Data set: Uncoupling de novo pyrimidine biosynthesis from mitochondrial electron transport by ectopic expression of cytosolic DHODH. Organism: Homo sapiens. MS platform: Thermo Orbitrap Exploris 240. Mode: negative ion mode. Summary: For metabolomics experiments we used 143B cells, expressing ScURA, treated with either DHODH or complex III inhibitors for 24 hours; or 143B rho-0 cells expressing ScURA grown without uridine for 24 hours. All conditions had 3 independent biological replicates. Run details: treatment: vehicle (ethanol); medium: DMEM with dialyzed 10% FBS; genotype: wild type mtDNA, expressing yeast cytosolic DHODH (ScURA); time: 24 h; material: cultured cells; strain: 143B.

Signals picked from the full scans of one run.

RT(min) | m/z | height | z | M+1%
7.92 | 60.993 | 4.4e8 | - | -
7.92 | 146.046 | 1.1e8 | 1 | 5
7.92 | 147.049 | 6.3e6 | 1 | 16
7.92 | 214.049 | 4.3e6 | 1 | 5
7.94 | 104.035 | 2.7e6 | - | -
7.94 | 102.056 | 1.8e6 | - | -
7.95 | 329.112 | 3.7e6 | 1 | 14
7.95 | 659.231 | 1.8e6 | 1 | 33
7.95 | 78.959 | 1.8e6 | - | -
7.97 | 62.997 | 5.5e6 | - | -
7.98 | 74.025 | 2.3e6 | - | -
8.00 | 60.993 | 4.3e8 | - | -
8.00 | 147.049 | 3.4e6 | - | -
8.01 | 96.970 | 1.1e7 | - | -
8.01 | 244.059 | 1.0e7 | 1 | 7
8.01 | 182.059 | 7.9e6 | 1 | 6
8.01 | 175.044 | 3.5e6 | - | -
8.03 | 60.993 | 4.3e8 | - | -
8.03 | 132.030 | 2.4e6 | - | -
8.04 | 78.959 | 2.5e6 | - | -
8.08 | 174.041 | 7.5e7 | 1 | 6
8.09 | 60.993 | 4.2e8 | - | -
8.11 | 96.970 | 6.3e6 | - | -
8.12 | 60.993 | 4.0e8 | - | -
8.12 | 146.046 | 4.1e6 | - | -
8.17 | 60.993 | 4.3e8 | - | -
8.18 | 146.046 | 2.5e6 | - | -
8.21 | 60.993 | 4.2e8 | - | -
8.21 | 287.050 | 1.5e6 | 1 | 13
8.25 | 60.993 | 4.2e8 | - | -
8.25 | 132.030 | 2.5e7 | 1 | 5
8.28 | 60.993 | 4.2e8 | - | -
8.31 | 60.993 | 4.3e8 | 1 | 2
8.32 | 60.993 | 4.1e8 | 1 | 2
8.34 | 60.993 | 4.3e8 | 1 | 2
8.35 | 67.342 | 4.1e6 | - | -
8.43 | 60.993 | 4.3e8 | - | -
8.45 | 67.342 | 8.6e6 | - | -
8.46 | 117.019 | 1.8e6 | - | -
8.48 | 606.074 | 1.8e8 | 1 | 20
8.48 | 302.534 | 1.2e7 | 2 | 22
8.48 | 67.454 | 1.8e6 | - | -
8.49 | 60.993 | 4.2e8 | - | -
8.49 | 62.997 | 5.4e6 | - | -
8.54 | 60.993 | 4.3e8 | - | -
8.54 | 628.056 | 3.5e6 | 1 | 21
8.57 | 60.993 | 4.3e8 | - | -
8.57 | 426.022 | 3.8e6 | 1 | 12
8.63 | 61.997 | 6.5e6 | - | -
8.65 | 60.993 | 4.2e8 | 1 | 2
8.65 | 145.014 | 7.0e6 | 1 | 5
8.65 | 101.024 | 2.5e6 | 1 | 6
8.70 | 60.993 | 4.2e8 | 1 | 2
8.70 | 196.895 | 3.2e6 | - | -
8.74 | 96.970 | 8.0e7 | - | -
8.76 | 176.936 | 7.5e7 | - | -
8.76 | 512.823 | 4.2e6 | - | -
8.77 | 96.970 | 1.4e8 | - | -
8.77 | 78.959 | 2.4e7 | - | -
8.79 | 158.925 | 3.7e6 | - | -
8.81 | 60.993 | 4.0e8 | - | -
8.81 | 96.970 | 2.0e8 | - | -
8.81 | 414.845 | 3.2e6 | - | -
8.82 | 488.877 | 3.1e6 | - | -
8.82 | 174.957 | 2.4e6 | - | -
8.84 | 96.970 | 2.3e8 | 1 | 0
8.84 | 194.947 | 1.8e8 | 1 | 0
8.84 | 176.936 | 1.2e8 | 1 | 0
8.84 | 292.924 | 4.4e7 | - | -
8.85 | 78.959 | 3.7e7 | - | -
8.85 | 390.900 | 7.3e6 | - | -
8.85 | 586.854 | 2.4e6 | - | -
8.93 | 60.993 | 4.0e8 | - | -
8.96 | 133.014 | 4.5e7 | 1 | 5
8.96 | 115.004 | 2.6e6 | - | -
8.98 | 60.993 | 4.1e8 | - | -
8.98 | 259.023 | 2.1e6 | - | -
9.01 | 60.993 | 4.0e8 | - | -
9.04 | 96.970 | 3.1e7 | - | -
9.06 | 60.993 | 4.1e8 | - | -
9.07 | 412.882 | 2.0e6 | - | -
9.07 | 356.999 | 1.8e6 | - | -
9.09 | 314.905 | 1.7e6 | - | -
9.10 | 62.997 | 4.8e6 | - | -
9.13 | 133.014 | 4.3e6 | - | -
9.15 | 255.233 | 1.2e7 | - | -
9.20 | 60.993 | 4.1e8 | 1 | 2
9.21 | 565.048 | 1.8e7 | 1 | 18
9.24 | 263.475 | 1.7e6 | 2 | 23
9.26 | 527.958 | 3.1e6 | 1 | 20
9.27 | 505.988 | 4.2e7 | 1 | 11
9.27 | 402.994 | 2.7e6 | 1 | 11
9.27 | 603.966 | 2.3e6 | - | -
9.27 | 426.022 | 2.3e6 | 1 | 14
9.29 | 60.993 | 4.1e8 | - | -
9.29 | 62.997 | 5.3e6 | - | -
9.32 | 60.993 | 4.1e8 | - | -
9.32 | 196.895 | 1.2e7 | - | -
9.32 | 194.947 | 4.3e6 | - | -
9.35 | 60.993 | 4.1e8 | - | -
9.38 | 60.993 | 4.1e8 | - | -
9.40 | 60.993 | 4.1e8 | - | -
9.41 | 196.895 | 1.3e7 | - | -
9.41 | 176.936 | 2.5e6 | - | -
9.44 | 259.023 | 9.1e6 | 1 | 10
9.44 | 356.999 | 4.5e6 | 1 | 7
9.44 | 60.994 | 3.3e6 | - | -
9.44 | 519.052 | 2.1e6 | 1 | 20
9.47 | 96.970 | 6.1e6 | - | -
9.49 | 60.993 | 4.1e8 | - | -
9.49 | 303.084 | 2.0e6 | 1 | 19
9.49 | 401.060 | 2.0e6 | 1 | 8
9.52 | 60.993 | 4.1e8 | - | -
9.57 | 60.994 | 4.7e6 | - | -
9.59 | 62.997 | 5.1e6 | - | -
9.60 | 60.993 | 4.1e8 | - | -
9.66 | 62.997 | 5.1e6 | - | -
9.68 | 60.993 | 4.2e8 | - | -
9.68 | 196.895 | 7.2e6 | - | -
9.71 | 60.993 | 4.2e8 | - | -
9.77 | 60.993 | 4.2e8 | 1 | 2
9.81 | 60.993 | 4.2e8 | 1 | 2
9.87 | 62.997 | 5.2e6 | - | -
9.90 | 60.993 | 4.3e8 | - | -
9.90 | 194.928 | 4.2e6 | - | -
9.90 | 96.960 | 4.1e6 | - | -
9.90 | 191.020 | 4.1e6 | - | -
9.93 | 482.961 | 1.2e7 | 1 | 12
9.93 | 372.984 | 2.5e6 | 1 | 13
9.95 | 275.018 | 2.8e6 | - | -
9.98 | 96.970 | 4.1e6 | - | -
9.98 | 116.929 | 2.9e6 | - | -
9.99 | 60.993 | 4.1e8 | 1 | 2
10.01 | 192.023 | 3.6e6 | - | -
10.01 | 129.019 | 1.6e6 | - | -
10.02 | 60.993 | 4.2e8 | - | -
10.04 | 173.009 | 4.4e6 | 1 | 8
10.06 | 111.009 | 3.3e6 | - | -
10.07 | 60.993 | 4.0e8 | - | -
10.07 | 62.997 | 5.5e6 | - | -
10.09 | 191.020 | 6.3e7 | 1 | 7
10.10 | 60.993 | 4.2e8 | - | -
10.12 | 60.993 | 4.2e8 | - | -
10.18 | 60.993 | 4.1e8 | - | -
10.18 | 338.988 | 2.2e6 | - | -
10.20 | 60.993 | 4.3e8 | - | -
10.20 | 481.977 | 3.8e6 | 1 | 13
10.28 | 60.993 | 4.1e8 | - | -
10.29 | 60.993 | 4.1e8 | - | -
10.32 | 60.993 | 4.1e8 | - | -
10.32 | 191.020 | 1.9e7 | - | -
10.37 | 60.993 | 4.2e8 | 1 | 2
10.48 | 60.993 | 4.2e8 | 1 | 0
10.53 | 174.957 | 1.8e6 | - | -
10.54 | 60.993 | 4.2e8 | - | -
10.59 | 60.993 | 3.4e6 | - | -
10.59 | 194.906 | 1.9e6 | - | -
10.62 | 579.027 | 1.5e7 | 1 | 16
10.64 | 60.993 | 4.1e8 | - | -
10.64 | 191.020 | 7.1e6 | - | -
10.65 | 521.983 | 4.9e6 | 1 | 11
10.65 | 116.929 | 1.9e6 | - | -
10.67 | 60.993 | 4.1e8 | 1 | 0
10.72 | 60.993 | 4.2e8 | 1 | 0
10.73 | 61.997 | 6.4e6 | - | -
10.79 | 60.993 | 4.1e8 | 1 | 1
10.83 | 60.993 | 4.1e8 | 1 | 1
10.86 | 174.957 | 2.7e6 | - | -
10.89 | 60.993 | 4.2e8 | - | -
10.92 | 60.993 | 4.1e8 | - | -
11.00 | 60.993 | 4.1e8 | - | -
11.00 | 174.957 | 3.6e6 | - | -
11.06 | 60.993 | 3.9e8 | - | -
11.08 | 174.957 | 4.9e6 | - | -
11.08 | 191.020 | 4.1e6 | - | -
11.09 | 60.993 | 4.1e8 | - | -
11.11 | 191.020 | 3.0e6 | - | -
11.12 | 60.993 | 4.2e8 | - | -
11.17 | 60.993 | 4.2e8 | - | -
11.17 | 62.997 | 5.0e6 | - | -
11.20 | 302.052 | 6.4e6 | 1 | 10
11.22 | 320.062 | 1.7e7 | 1 | 12
11.22 | 419.987 | 1.8e6 | 1 | 19
11.25 | 496.026 | 2.1e6 | 1 | 17
11.28 | 60.993 | 4.1e8 | - | -
11.30 | 174.957 | 6.8e6 | - | -
11.37 | 60.993 | 4.1e8 | - | -
11.39 | 191.020 | 4.2e6 | - | -
11.40 | 62.997 | 5.7e6 | - | -
11.42 | 60.993 | 4.1e8 | - | -
11.45 | 174.957 | 9.4e6 | - | -
11.47 | 60.993 | 4.1e8 | - | -
11.48 | 116.929 | 8.3e6 | - | -
11.48 | 61.988 | 3.0e6 | - | -
11.53 | 60.993 | 4.1e8 | - | -
11.55 | 62.997 | 5.0e6 | - | -
11.58 | 194.906 | 4.0e6 | - | -
11.61 | 60.993 | 4.2e8 | - | -
11.62 | 62.997 | 4.8e6 | - | -
11.64 | 60.993 | 4.0e8 | - | -
11.69 | 60.993 | 4.1e8 | - | -
11.73 | 60.993 | 4.0e8 | 1 | 0
11.76 | 174.957 | 1.2e7 | - | -
11.83 | 60.993 | 4.1e8 | - | -
11.91 | 60.993 | 4.0e8 | - | -
11.92 | 174.957 | 1.3e7 | - | -
11.95 | 60.993 | 4.1e8 | - | -
11.97 | 60.993 | 4.0e8 | - | -
12.00 | 62.997 | 5.5e6 | - | -
12.03 | 196.939 | 1.6e6 | - | -
12.06 | 174.957 | 1.4e7 | - | -
12.12 | 60.993 | 4.1e8 | 1 | 0
12.16 | 174.957 | 1.4e7 | - | -
12.17 | 60.993 | 4.0e8 | 1 | 0
12.17 | 61.996 | 7.2e6 | - | -
12.17 | 274.882 | 3.8e6 | - | -
12.17 | 156.946 | 1.6e6 | - | -
12.20 | 60.993 | 3.2e6 | - | -
12.23 | 60.993 | 4.0e8 | - | -
12.27 | 60.993 | 4.1e8 | - | -
12.31 | 60.993 | 3.9e8 | - | -
12.33 | 116.929 | 4.8e6 | - | -
12.34 | 60.993 | 4.1e8 | - | -
12.36 | 174.957 | 1.5e7 | - | -
12.39 | 60.993 | 4.2e8 | - | -
12.47 | 174.957 | 1.5e7 | - | -
12.50 | 60.993 | 3.9e8 | 1 | 0
12.53 | 60.993 | 3.9e8 | 1 | 0
12.53 | 61.997 | 5.8e6 | - | -
12.53 | 156.946 | 1.8e6 | - | -
12.56 | 60.993 | 4.0e8 | 1 | 0
12.59 | 60.993 | 4.1e8 | - | -
12.69 | 60.993 | 4.1e8 | - | -
12.78 | 60.993 | 3.9e8 | - | -
12.80 | 60.993 | 4.1e8 | 1 | 0
12.80 | 156.946 | 2.1e6 | - | -
12.83 | 61.997 | 6.5e6 | - | -
12.88 | 60.993 | 4.1e8 | - | -
12.91 | 60.993 | 3.9e8 | 1 | 2
12.91 | 194.906 | 1.8e6 | - | -
12.94 | 174.957 | 1.6e7 | - | -
12.95 | 60.993 | 4.0e8 | 1 | 0
12.99 | 61.997 | 6.5e6 | - | -
12.99 | 116.929 | 2.2e6 | - | -
13.02 | 60.993 | 3.9e8 | 1 | 0
13.05 | 174.957 | 1.6e7 | - | -
13.08 | 101.061 | 1.6e6 | - | -
13.10 | 60.993 | 3.9e8 | - | -
13.13 | 174.957 | 1.7e7 | - | -
13.13 | 62.997 | 5.4e6 | - | -
13.14 | 60.993 | 3.9e8 | - | -
13.14 | 350.920 | 7.5e6 | - | -
13.20 | 60.993 | 4.0e8 | 1 | 2
13.24 | 60.993 | 4.0e8 | - | -
13.30 | 526.884 | 2.2e6 | - | -
13.31 | 60.993 | 4.0e8 | 1 | 2
13.33 | 116.929 | 5.0e6 | - | -
13.33 | 194.906 | 1.8e6 | - | -
13.36 | 60.993 | 4.0e8 | - | -
13.41 | 60.993 | 4.0e8 | - | -
13.44 | 548.866 | 1.7e6 | - | -
13.45 | 174.957 | 1.7e7 | - | -
13.50 | 60.993 | 4.0e8 | - | -
13.53 | 60.993 | 3.8e8 | - | -
13.53 | 196.939 | 1.8e6 | - | -
13.60 | 60.993 | 3.9e8 | - | -
13.70 | 60.993 | 3.9e8 | - | -
13.72 | 60.993 | 3.9e8 | - | -
13.77 | 60.993 | 3.9e8 | - | -
13.78 | 174.957 | 1.6e7 | - | -
13.80 | 60.993 | 3.8e8 | 1 | 2
13.83 | 60.993 | 4.0e8 | 1 | 2
13.88 | 62.997 | 5.1e6 | - | -
13.88 | 196.939 | 1.9e6 | - | -
13.89 | 61.997 | 5.8e6 | - | -
13.97 | 174.957 | 1.6e7 | - | -
13.99 | 196.939 | 2.0e6 | - | -
14.00 | 60.993 | 3.9e8 | - | -
14.10 | 60.993 | 3.8e8 | - | -
14.10 | 62.997 | 5.2e6 | - | -
14.11 | 196.939 | 2.5e6 | - | -
14.11 | 372.902 | 1.6e6 | - | -
14.13 | 60.993 | 3.8e8 | - | -
14.14 | 60.993 | 3.9e8 | - | -
14.22 | 196.939 | 2.3e6 | - | -
14.25 | 60.993 | 3.9e8 | 1 | 2
14.28 | 60.993 | 3.7e8 | - | -
14.28 | 122.968 | 2.4e6 | - | -
14.33 | 140.978 | 6.8e6 | - | -
14.33 | 184.968 | 5.5e6 | - | -
14.33 | 196.939 | 2.6e6 | - | -
14.34 | 188.939 | 8.5e6 | - | -
14.34 | 80.012 | 2.2e6 | - | -
14.36 | 166.957 | 5.5e6 | - | -
14.38 | 162.960 | 4.1e7 | - | -
14.39 | 144.975 | 3.3e6 | - | -
14.39 | 196.939 | 2.2e6 | - | -
14.44 | 166.957 | 9.2e6 | - | -
14.45 | 100.986 | 2.3e7 | - | -
14.47 | 60.993 | 3.6e8 | - | -
14.47 | 228.932 | 1.1e8 | - | -
14.47 | 162.960 | 6.8e7 | - | -
14.47 | 184.968 | 1.6e7 | - | -
14.48 | 80.012 | 4.7e6 | - | -
14.50 | 122.968 | 3.4e7 | - | -
14.50 | 368.383 | 4.1e6 | 1 | 8
14.50 | 507.835 | 1.9e6 | - | -
14.52 | 559.814 | 1.2e7 | 1 | 10
14.52 | 166.957 | 1.0e7 | - | -
14.52 | 791.739 | 4.8e6 | - | -
14.52 | 348.387 | 4.5e6 | 2 | 43
14.52 | 654.788 | 3.8e6 | - | -
14.52 | 789.404 | 3.2e6 | - | -
14.52 | 230.936 | 2.1e6 | - | -
14.52 | 601.805 | 2.1e6 | - | -
14.52 | 802.740 | 2.1e6 | - | -
14.52 | 666.280 | 2.0e6 | - | -
14.52 | 686.276 | 1.6e6 | - | -
14.52 | 758.753 | 1.6e6 | - | -
14.53 | 294.904 | 5.4e7 | 1 | 3
14.53 | 140.978 | 2.3e7 | 1 | 2
14.53 | 184.968 | 1.9e7 | - | -
14.53 | 206.950 | 1.9e7 | 1 | 3
14.53 | 877.707 | 2.3e6 | - | -
14.53 | 838.056 | 2.1e6 | - | -
14.53 | 860.047 | 1.8e6 | - | -
14.53 | 272.922 | 1.6e6 | - | -
14.55 | 188.939 | 3.2e7 | - | -
14.55 | 100.986 | 2.6e7 | - | -
14.55 | 685.774 | 9.3e6 | 1 | 14
14.55 | 401.369 | 4.3e6 | 1 | 12
14.56 | 400.867 | 1.2e8 | 1 | 5
14.56 | 334.896 | 9.6e7 | 1 | 3
14.56 | 367.881 | 4.2e7 | 1 | 6
14.56 | 440.860 | 4.2e7 | 1 | 5
14.56 | 347.885 | 4.1e7 | 1 | 5
14.56 | 268.924 | 3.9e7 | 1 | 3
14.56 | 612.796 | 3.5e7 | 1 | 8
14.56 | 312.914 | 2.7e7 | 1 | 4
14.56 | 506.832 | 2.6e7 | - | -
14.56 | 546.825 | 1.8e7 | - | -
14.56 | 824.725 | 1.8e7 | 1 | 11
14.56 | 718.761 | 1.5e7 | 1 | 11
14.56 | 665.779 | 1.4e7 | 1 | 11
14.56 | 632.793 | 1.0e7 | - | -
14.56 | 579.811 | 7.7e6 | 1 | 11
14.56 | 738.757 | 7.2e6 | 1 | 13
14.56 | 771.743 | 7.0e6 | 1 | 10
14.56 | 144.975 | 6.1e6 | - | -
14.56 | 453.850 | 5.2e6 | - | -
14.56 | 526.828 | 4.2e6 | - | -
14.56 | 96.988 | 2.9e6 | - | -
14.56 | 484.850 | 2.5e6 | - | -
14.56 | 652.789 | 2.3e6 | - | -
14.56 | 613.298 | 2.0e6 | - | -
14.56 | 707.770 | 1.8e6 | - | -
14.56 | 719.263 | 1.7e6 | 2 | 99
14.56 | 68.089 | 1.6e6 | - | -
14.56 | 732.092 | 1.6e6 | - | -
14.58 | 228.932 | 1.3e8 | 1 | 2
14.58 | 314.900 | 5.0e6 | - | -
14.58 | 844.720 | 3.0e6 | 1 | 19
14.58 | 480.853 | 2.9e6 | - | -
14.58 | 246.942 | 1.8e6 | - | -
14.58 | 560.316 | 1.7e6 | 2 | 68
14.58 | 767.413 | 1.7e6 | - | -
14.59 | 60.993 | 3.3e8 | - | -
14.59 | 202.953 | 3.9e6 | - | -
14.59 | 683.439 | 2.6e6 | - | -
14.59 | 754.082 | 2.1e6 | - | -
14.61 | 295.405 | 1.7e6 | - | -
14.64 | 60.993 | 3.5e8 | - | -
14.64 | 258.913 | 1.7e6 | - | -
14.69 | 60.993 | 3.6e8 | - | -
14.69 | 375.868 | 3.0e6 | 1 | 8
14.69 | 178.934 | 2.9e6 | - | -
14.70 | 408.854 | 3.7e6 | 1 | 9
14.70 | 355.872 | 2.8e6 | 1 | 11
14.72 | 60.993 | 3.6e8 | - | -
14.72 | 522.806 | 2.7e6 | - | -
14.72 | 628.770 | 2.1e6 | 1 | 10
14.73 | 416.841 | 9.8e6 | 1 | 4
14.73 | 456.834 | 4.7e6 | 1 | 5
14.73 | 116.960 | 2.7e6 | - | -
14.73 | 196.939 | 2.3e6 | - | -
14.73 | 182.931 | 2.0e6 | - | -
14.73 | 562.799 | 1.6e6 | - | -
14.75 | 310.878 | 1.1e7 | 1 | 3
14.75 | 350.869 | 9.1e6 | 1 | 3
14.75 | 95.986 | 2.5e6 | - | -
14.76 | 60.993 | 3.7e8 | - | -
14.76 | 244.906 | 1.5e7 | 1 | 2
14.78 | 178.934 | 7.5e6 | - | -
14.78 | 432.815 | 4.2e6 | 1 | 5
14.78 | 472.808 | 1.9e6 | - | -
14.78 | 160.949 | 1.7e6 | - | -
14.78 | 538.780 | 1.6e6 | - | -
14.79 | 60.993 | 3.6e8 | - | -
14.79 | 204.913 | 1.3e7 | 1 | 3
14.79 | 200.942 | 2.1e6 | - | -
